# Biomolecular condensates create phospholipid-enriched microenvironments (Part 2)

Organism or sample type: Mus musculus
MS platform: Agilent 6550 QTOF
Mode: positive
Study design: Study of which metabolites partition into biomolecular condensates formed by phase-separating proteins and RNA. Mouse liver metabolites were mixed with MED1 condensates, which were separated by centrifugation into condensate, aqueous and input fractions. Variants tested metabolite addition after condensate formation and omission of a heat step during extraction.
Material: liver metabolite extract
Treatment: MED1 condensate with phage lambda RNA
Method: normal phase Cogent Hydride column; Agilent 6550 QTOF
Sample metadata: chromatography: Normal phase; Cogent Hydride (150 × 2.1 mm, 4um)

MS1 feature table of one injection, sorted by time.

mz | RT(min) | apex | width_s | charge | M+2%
179.1 | 0.49 | 8.1e2 | 7 | - | -
525.5 | 0.49 | 7.2e2 | 14 | - | -
263.2 | 0.49 | 7.1e2 | 10 | - | -
523.5 | 0.49 | 6.3e2 | 13 | - | -
512.5 | 0.51 | 1.1e3 | 7 | - | -
270.2 | 0.53 | 1.5e3 | 11 | - | -
267.3 | 0.53 | 1.2e3 | 8 | - | -
371.3 | 0.58 | 2.7e4 | 46 | - | -
675.1 | 0.59 | 3.2e4 | 6 | 1 | -
118.1 | 0.59 | 3.2e4 | 22 | - | -
363.3 | 0.59 | 3.1e4 | 5 | - | -
145.0 | 0.59 | 2.1e4 | 7 | - | -
355.0 | 0.61 | 3.3e4 | 14 | - | -
633.1 | 0.61 | 3.2e4 | 6 | 1 | -
353.3 | 0.61 | 3.2e4 | 8 | - | -
187.1 | 0.61 | 2.8e4 | 8 | - | -
342.3 | 0.61 | 2.8e4 | 7 | - | -
377.1 | 0.61 | 2.5e4 | 10 | - | -
181.1 | 0.61 | 2.5e4 | 3 | - | -
358.3 | 0.61 | 2.4e4 | 4 | - | -
316.2 | 0.61 | 2.4e4 | 4 | - | -
302.0 | 0.61 | 2.2e4 | 8 | - | -
332.2 | 0.61 | 2.2e4 | 5 | - | -
127.1 | 0.61 | 2.1e4 | 7 | - | -
414.4 | 0.61 | 2.0e4 | 7 | - | -
353.9 | 0.61 | 1.9e4 | 8 | - | -
465.1 | 0.61 | 1.9e4 | 10 | - | -
406.0 | 0.61 | 1.8e4 | 8 | - | -
399.3 | 0.61 | 1.8e4 | 8 | - | -
147.1 | 0.61 | 1.7e4 | 9 | - | -
251.2 | 0.61 | 1.7e4 | 8 | - | -
230.1 | 0.61 | 1.7e4 | 43 | - | -
281.2 | 0.61 | 1.5e4 | 11 | - | -
265.1 | 0.61 | 1.4e4 | 42 | - | -
444.3 | 0.61 | 1.3e4 | 43 | - | -
349.0 | 0.61 | 1.3e4 | 5 | - | -
217.1 | 0.61 | 1.2e4 | 11 | - | -
217.1 | 0.61 | 1.1e4 | 18 | - | -
983.1 | 0.61 | 1.1e4 | 6 | - | -
159.1 | 0.61 | 1.1e4 | 42 | - | -
